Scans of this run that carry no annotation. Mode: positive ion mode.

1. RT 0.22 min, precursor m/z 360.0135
strong (>30%): 182.0328 191.0374 261.0280 279.0388
medium (5-30%): 97.0287 109.0301 158.9968 161.0272 164.0231 170.9973 182.9966 189.0067 200.0458 201.0061 219.0173 237.0262 262.0346 263.0601 272.0665 281.0704 321.0516 353.0876

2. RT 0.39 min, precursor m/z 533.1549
strong (>30%): 191.0384 272.0645 353.0915 362.0970
medium (5-30%): 182.0338 200.0428 261.0296 263.0609 279.0382 281.0687 321.0486 344.0873 363.0988 381.0671
weak (<5%): 146.0209 170.0317 242.0539 251.0571 273.0687 323.0798 332.0863 354.0964

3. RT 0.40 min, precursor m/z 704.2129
strong (>30%): 362.0968 365.1055
medium (5-30%): 163.0603 325.1136 366.1088
weak (<5%): 145.0489 353.0927

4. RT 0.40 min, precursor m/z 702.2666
strong (>30%): 163.0597 362.0966
medium (5-30%): 145.0498 272.0651 281.0692 325.1143 343.1238 353.0917 363.0997 365.1066
weak (<5%): 127.0391 164.0633 263.0576

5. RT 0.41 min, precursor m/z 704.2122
strong (>30%): 362.0964 365.1051
medium (5-30%): 163.0594 353.0905 366.1089
weak (<5%): 145.0486 272.0656 325.1123

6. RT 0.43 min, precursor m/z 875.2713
strong (>30%): 362.0964
medium (5-30%): 363.0988 533.1531
weak (<5%): 353.0946 533.6551

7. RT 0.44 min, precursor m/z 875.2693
strong (>30%): 362.0961
medium (5-30%): 353.0933 363.0975 533.1524
weak (<5%): 533.6567

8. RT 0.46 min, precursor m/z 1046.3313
strong (>30%): 362.0961 533.1530
medium (5-30%): 163.0594 325.1105 363.0980 365.1053 533.6572 534.1555
weak (<5%): 343.1238

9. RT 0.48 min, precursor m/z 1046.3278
strong (>30%): 362.0962 533.1538
medium (5-30%): 163.0614 325.1132 363.0986 365.1062 533.6546 534.1576
weak (<5%): 343.1179 364.0937

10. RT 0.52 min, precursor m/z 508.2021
strong (>30%): 120.0805 166.0843
medium (5-30%): 121.0852 149.0581 167.0878 365.1065
weak (<5%): 145.0464 279.0350

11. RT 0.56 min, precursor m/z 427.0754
strong (>30%): 261.0293 279.0403
medium (5-30%): 96.0492 143.0036 152.0215 161.0244 170.9959 173.0242 177.0070 185.0195 189.0060 196.0234 201.0062 203.0410 219.0199 220.0177 237.0240 242.0548 243.0437 280.0456 321.0563 353.0862

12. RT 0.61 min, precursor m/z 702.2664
strong (>30%): 163.0590 362.0964
medium (5-30%): 145.0485 263.0601 272.0677 281.0703 325.1149 353.0914 363.0953 365.1059
weak (<5%): 97.0282 127.0374 343.1299 344.0837

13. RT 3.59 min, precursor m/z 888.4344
strong (>30%): 183.1479 211.1436 286.1761
medium (5-30%): 129.0979 189.1217 219.1117 241.1199 242.1729 287.1888 310.2120 318.8787 338.6708 348.1549 375.4138 477.1939 644.0074 676.3315 715.2938 722.7594 749.1789 831.6148 874.0816

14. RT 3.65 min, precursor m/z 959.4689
strong (>30%): 286.1758
medium (5-30%): 183.1491 211.1448 385.2496 858.9030
weak (<5%): 189.1269 287.1820 288.1832 742.0497 788.3745 858.4046 859.1456

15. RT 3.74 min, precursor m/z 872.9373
strong (>30%): 183.1496 211.1449 286.1754
medium (5-30%): 86.0974 129.0992 157.1352 158.1330 184.0686 212.1482 228.1250 228.1652 244.0977 253.1334 287.1820 367.2314 450.2674 573.2672 664.3347 733.6094 821.8701 859.1544 862.4241

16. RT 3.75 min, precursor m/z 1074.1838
strong (>30%): 286.1758 287.1800
medium (5-30%): 183.1466 211.1439 252.1389 302.1734 385.2436 978.7989 979.1047 979.4582
weak (<5%): 187.1422 189.1270 213.1537 217.0741 538.7391 614.7812 774.8835 813.0218 837.2477 868.7274 871.0895 902.3848

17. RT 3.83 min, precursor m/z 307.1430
strong (>30%): 209.0689
medium (5-30%): 155.0349 167.0231 173.0466 191.0578 192.0594 193.0622 210.0771 227.0790
weak (<5%): 105.0740 130.9979 305.2191

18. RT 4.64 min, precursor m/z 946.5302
strong (>30%): 183.1479 185.1647 205.1172 211.1447 213.1595 226.1177 230.1124 252.1102 280.1680 310.2119 354.1745 448.2349 453.2485 762.4485
medium (5-30%): 136.0735 169.1348 282.1815 325.1844 396.2207 552.3112 572.3275 862.4756

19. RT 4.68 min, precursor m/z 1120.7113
strong (>30%): 169.0951 183.1483 211.1435 226.1186 282.1805 340.1591 367.2328 410.2392 453.2479 473.2387 776.4684
medium (5-30%): 217.1372 245.1269 268.1668 318.1409 344.1969 437.2175 465.2082 480.3209 566.3255 1038.0568 1089.1827

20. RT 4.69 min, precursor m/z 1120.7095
strong (>30%): 169.0966 183.1481 211.1419 226.1189 268.1632 318.1451 340.1642 410.2382
medium (5-30%): 141.1028 198.1210 217.1320 261.1235 324.2264 344.1962 411.2293 437.2312 453.2460 465.2101 480.3178 578.3052 889.5573 1037.5449

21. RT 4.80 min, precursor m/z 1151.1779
strong (>30%): 211.1442 226.1197 233.1278 244.1683 245.1272 268.1645 318.1440 340.1613 410.2395 453.2432 473.2411 578.2977 682.3657
medium (5-30%): 169.0978 183.1506 198.1210 217.1322 367.2340 478.2594 584.8135 889.5508 942.4829

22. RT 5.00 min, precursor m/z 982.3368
strong (>30%): 183.1489 211.1411 226.1183 323.1717 354.1764 436.2543 453.2438 624.3770
medium (5-30%): 129.1014 226.1514 227.1205 242.1512 245.1295 408.2609 448.2265 470.2429 507.2241 511.2829 598.3010 697.3682 729.4148 862.4792

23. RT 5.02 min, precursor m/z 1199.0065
strong (>30%): 183.1471 211.1435 226.1174 436.2594 687.3828 687.8880
medium (5-30%): 115.0856 198.1234 227.1223 233.1277 309.1549 323.1742 327.1675 408.2560 410.2455 437.2606 440.2465 511.2912 598.3097 688.3947 893.9787 1059.6155

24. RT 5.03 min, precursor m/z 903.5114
strong (>30%): 183.1498 211.1452 226.1188 323.1679 598.3021
medium (5-30%): 110.0701 169.1333 198.1228 217.1338 245.1297 268.1667 295.1783 308.1986 327.1626 339.2004 354.1768 436.2461 453.2441 509.3151 511.2813 624.3666 729.4087

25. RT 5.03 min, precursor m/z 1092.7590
strong (>30%): 183.1477 211.1447 226.1187
medium (5-30%): 115.0861 169.0966 198.1238 233.1277 245.1269 268.1651 282.1782 322.1729 323.1684 339.2007 340.1611 354.1764 410.2372 436.2512 437.2206 470.2420 473.2372 566.3304 598.3001

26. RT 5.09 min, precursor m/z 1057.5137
strong (>30%): 169.1327 183.1496 211.1436 226.1188 226.1518 245.1276 323.1683 354.1814
medium (5-30%): 129.1001 212.1012 212.1466 233.1254 268.1664 282.1812 325.2218 327.1670 436.2561 453.2374 511.2850 578.3013 624.3649 905.4878

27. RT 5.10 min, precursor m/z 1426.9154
strong (>30%): 226.1178 436.2546
medium (5-30%): 183.1495 198.1220 211.1440 227.1205 257.1220 309.1537 323.1725 339.2025 408.2617 437.2612 440.2523 470.2471 487.2670 511.2856 598.3018 624.3674 640.3788 1059.6119 1060.6161 1190.1644

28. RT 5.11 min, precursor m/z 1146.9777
strong (>30%): 183.1472 211.1429 226.1185
medium (5-30%): 115.0880 136.0773 227.1193 233.1273 257.1241 268.1595 323.1659 327.1627 436.2621 437.2523 445.2738 453.2385 454.2393 465.2252 480.3189 578.3038 598.3060 599.3056 1143.6565

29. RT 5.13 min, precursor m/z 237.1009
strong (>30%): 219.0909 237.0995
medium (5-30%): 183.0676 201.0842 220.0912
weak (<5%): 110.9730 130.8889 131.0024 145.0128 165.0052 166.9995 167.0320 185.0755 215.0252 231.0511

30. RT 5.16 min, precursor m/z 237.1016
strong (>30%): 237.0991
medium (5-30%): 183.0679 201.0796 219.0895
weak (<5%): 115.0528 118.9957 131.0031 135.0042 140.9523 146.9996 163.0274 165.0040 170.9115 174.0477 184.0672 185.0547 202.0812 203.0819 210.0956 219.0536 220.0953

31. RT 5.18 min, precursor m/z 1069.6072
strong (>30%): 183.1478 211.1440 226.1180 323.1698
medium (5-30%): 101.0722 198.1270 227.1201 260.1048 309.1548 327.1689 354.1772 426.2335 436.2541 444.2347 453.2451 511.2849 533.3041 598.2993 624.3654 640.3748 640.8718 1060.6084

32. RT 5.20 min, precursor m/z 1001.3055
strong (>30%): 110.0717 183.1505 211.1433 226.1174 226.1532 268.1313 286.1359 323.1703 327.1640 354.1762 381.2104
medium (5-30%): 198.1251 205.1174 212.1441 287.1442 309.1559 324.2319 340.1569 399.2288 400.2262 624.3762 697.3616

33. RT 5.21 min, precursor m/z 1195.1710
strong (>30%): 183.1487 211.1421 226.1174 268.1309 286.1403 323.1717 381.2104 399.2228 436.2554 511.2837
medium (5-30%): 205.1188 325.1823 354.1751 371.2289 437.2617 598.2979 624.3736 697.3693 785.4464 946.5382 1059.6227 1143.6469

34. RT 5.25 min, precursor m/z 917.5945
strong (>30%): 183.1476 211.1436 226.1178 323.1690 339.2021 354.1761 436.2531 511.2863
medium (5-30%): 129.1025 198.1250 217.1338 245.1275 268.1295 309.1582 340.1949 396.2201 448.2255 470.2355 598.3020 624.3740 640.3688 697.3649

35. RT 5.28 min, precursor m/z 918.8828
strong (>30%): 183.1482 211.1436 226.1177
medium (5-30%): 101.0714 197.1281 226.1528 228.1318 233.1285 245.1266 282.1807 309.1554 323.1698 325.1886 327.1656 354.1732 422.2388 436.2556 453.2543 511.2868 624.3737 640.3686 905.4751

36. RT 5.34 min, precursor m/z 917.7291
strong (>30%): 183.1485 211.1423 226.1170 309.1547
medium (5-30%): 110.0718 129.1011 181.0961 198.1239 233.1300 261.1246 323.1707 354.1740 436.2563 452.2896 507.2182 578.3217 598.2962 640.3691 640.8779 658.3604 698.3718 777.4689

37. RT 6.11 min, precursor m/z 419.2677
strong (>30%): 247.1208 265.1317
medium (5-30%): 211.1007 229.1105 248.1245 266.1346 283.1425
weak (<5%): 419.2664

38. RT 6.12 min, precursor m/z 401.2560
strong (>30%): 247.1206 265.1318
medium (5-30%): 211.0997 229.1120 248.1231 249.1519 266.1356 283.1444
weak (<5%): 230.1101 249.1237

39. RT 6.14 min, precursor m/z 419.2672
strong (>30%): 247.1212 265.1326
medium (5-30%): 211.1010 229.1125 248.1251 266.1356 283.1441

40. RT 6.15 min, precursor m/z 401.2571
strong (>30%): 247.1224 265.1324
medium (5-30%): 211.1031 229.1135 247.0837 248.1238 249.1597 266.1412 283.1426 291.1649
weak (<5%): 84.9585 104.9953 213.1027 229.0798 246.9988 319.1366 327.1852

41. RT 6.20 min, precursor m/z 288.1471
strong (>30%): 211.0986 229.1130 247.1185 265.1318 266.1337
medium (5-30%): 95.0884 100.9888 104.1014 109.9582 113.0365 128.9909 153.0535 190.9686 235.1279 241.0457 248.1252 256.0008 269.1225 283.1050 283.1441 284.1461 286.1233

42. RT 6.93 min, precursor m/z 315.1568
strong (>30%): 275.1541 293.1637
medium (5-30%): 105.0328 149.0598 239.1316 257.1412 258.1478 271.0918 276.1608 277.1936 291.1169 311.1751
weak (<5%): 98.9692 116.9720 137.0445 147.1170 191.8553 199.1112 227.0438 229.0785 294.1658 310.1371

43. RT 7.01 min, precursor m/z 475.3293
strong (>30%): 275.1527 293.1631
medium (5-30%): 239.1341 257.1446 276.1585 294.1721 311.1742
weak (<5%): 277.1608 295.1616

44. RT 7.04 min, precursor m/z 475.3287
strong (>30%): 257.1408 275.1511 293.1634
medium (5-30%): 239.1310 276.1599 311.1798
weak (<5%): 121.0642 189.0417 240.1342 294.1639 439.3166

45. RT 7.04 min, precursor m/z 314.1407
strong (>30%): 257.1429 275.1508 293.1660
medium (5-30%): 85.9569 143.0038 149.0588 151.0247 202.0202 239.1313 240.1461 255.1145 276.1560 278.1866 291.1202 294.1668 309.1402
weak (<5%): 119.0559 133.0344 220.1104 248.0892 277.1953 311.1758

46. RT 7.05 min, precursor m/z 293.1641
strong (>30%): 257.1423 275.1519 293.1623
medium (5-30%): 239.1337 240.1319 258.1443 276.1514
weak (<5%): 105.0803 213.0924 226.8963

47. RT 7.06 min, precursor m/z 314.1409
strong (>30%): 275.1517 293.1610
medium (5-30%): 105.0370 119.0867 174.9871 239.1312 253.0853 257.1411 269.0858 271.0999 291.1245
weak (<5%): 95.0832 107.0839 116.9909 117.9437 128.9892 149.0577 164.9868 195.0130 201.0810 297.1553 309.1357

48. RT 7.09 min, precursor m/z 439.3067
strong (>30%): 275.1515
medium (5-30%): 134.0684 138.0852 147.1167 167.0301 170.0347 190.9527 239.1305 240.1417 247.0783 267.1610 276.1539 276.9595 285.1722 293.1614 294.1643 303.1830 304.1951 305.1958 311.1790 367.2104 379.0693

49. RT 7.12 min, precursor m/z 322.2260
strong (>30%): 131.0010 149.0107 167.0225 223.0481 303.1839
medium (5-30%): 109.1005 112.0287 153.0082 211.2036 267.1630 285.1735 304.1907
weak (<5%): 95.0845 112.9901 137.1328 168.0282 175.0239 185.0273 224.0510 285.2451 286.1770 305.1847

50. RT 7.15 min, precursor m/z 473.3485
strong (>30%): 112.0278 131.0025 167.0234 217.1273 223.0495 303.1838 322.2265 359.2105 377.2208
medium (5-30%): 95.0910 121.0299 149.0122 218.1264 267.1621 285.1755 304.1920 321.1955 322.7289 360.2168 378.2231
weak (<5%): 211.2094 268.1624

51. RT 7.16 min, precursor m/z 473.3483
strong (>30%): 112.0280 217.1266 223.0513 303.1861
medium (5-30%): 109.1031 121.0362 131.0002 149.0118 167.0216 267.1584 285.1733 304.1871 321.1917 322.2242 322.7289 359.2096 360.2115 377.2198
weak (<5%): 103.0256 185.0355 223.0860 268.1613

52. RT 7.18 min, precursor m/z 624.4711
strong (>30%): 325.2347 622.0291
medium (5-30%): 217.1268 540.0057
weak (<5%): 322.2262 326.2375 413.9758 475.9917 477.9895 558.0162

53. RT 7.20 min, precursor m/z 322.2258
strong (>30%): 131.0000 285.1743 301.1664 303.1849
medium (5-30%): 90.0126 109.1010 149.0140 161.0105 167.0234 189.0011 211.2056 223.0496 265.1485 267.1634 277.0870 279.0965 281.1197 283.1525 285.2442 286.2460 299.1261 304.1880

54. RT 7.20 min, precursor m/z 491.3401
strong (>30%): 283.1601 301.1676
medium (5-30%): 265.1476 266.1482 284.1618 302.1732
weak (<5%): 285.1752 301.1341 303.1792 307.1563 332.0286

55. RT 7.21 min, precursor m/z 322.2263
strong (>30%): 285.1763 303.1842
medium (5-30%): 95.0857 109.0999 123.1157 131.0027 149.0126 167.0220 211.2044 223.0505 267.1619 285.2397 286.2481 304.1844
weak (<5%): 112.0336 118.9987 134.9994 217.1291 224.0545 286.1754 287.1757 305.1877

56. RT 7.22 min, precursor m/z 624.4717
strong (>30%): 322.2260 325.2345 622.0284
medium (5-30%): 217.1272 223.0483 322.7274 326.2379 359.2094
weak (<5%): 112.0280 303.1841 323.2291 377.2211 540.0068

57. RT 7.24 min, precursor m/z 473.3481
strong (>30%): 149.0104 167.0213 217.1267 223.0495 303.1826 322.2250 359.2091 377.2191
medium (5-30%): 112.0272 131.0015 185.0317 226.1315 267.1632 285.1749 285.2434 304.1860 321.1940 322.7255 323.2253 360.2197 378.2252 473.3439

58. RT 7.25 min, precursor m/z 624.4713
strong (>30%): 322.2259 325.2345 622.0280
medium (5-30%): 217.1267 223.0483 322.7293 326.2362 359.2097 377.2223 540.0028
weak (<5%): 303.1851 323.2310 477.9902

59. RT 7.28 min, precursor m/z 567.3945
strong (>30%): 285.1751 301.1660 303.1828
medium (5-30%): 267.1602 283.1581 284.1602 302.1721 304.1906 321.1949 567.3915
weak (<5%): 305.1942

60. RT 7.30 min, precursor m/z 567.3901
strong (>30%): 301.1697 303.1841
medium (5-30%): 267.1615 283.1596 285.1722 302.1751 304.1875 311.1899 321.1927 359.2079 567.3924
weak (<5%): 119.0011 189.0444 265.1430 268.1590 284.1558 285.2170 286.1720 305.1909 367.1966 378.2227 413.3339

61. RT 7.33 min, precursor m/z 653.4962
strong (>30%): 325.2342 351.2500
medium (5-30%): 223.0486 326.2386 335.2345 352.2548
weak (<5%): 217.1247 335.7366

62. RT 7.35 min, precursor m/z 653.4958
strong (>30%): 325.2354 351.2502
medium (5-30%): 315.1595 326.2368 352.2554
weak (<5%): 217.1329 223.0523 335.2330

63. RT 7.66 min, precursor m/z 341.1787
strong (>30%): 341.1788
medium (5-30%): 107.0844 110.9770 132.9968 141.0250 163.0738 169.0138 169.0484 171.0289 179.0367 187.0294 189.0431 205.0522 239.0259 241.0733 242.0812 245.0842 249.0802 251.0984 255.0904 281.1034 293.0563

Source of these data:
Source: Homo sapiens
Instrument: maXis
Method: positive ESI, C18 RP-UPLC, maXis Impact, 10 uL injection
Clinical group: healthy
Material: breast milk
Extract: methanol-water (4:1)
Tags: breast milk, GNPS, SEED CMI
Accession: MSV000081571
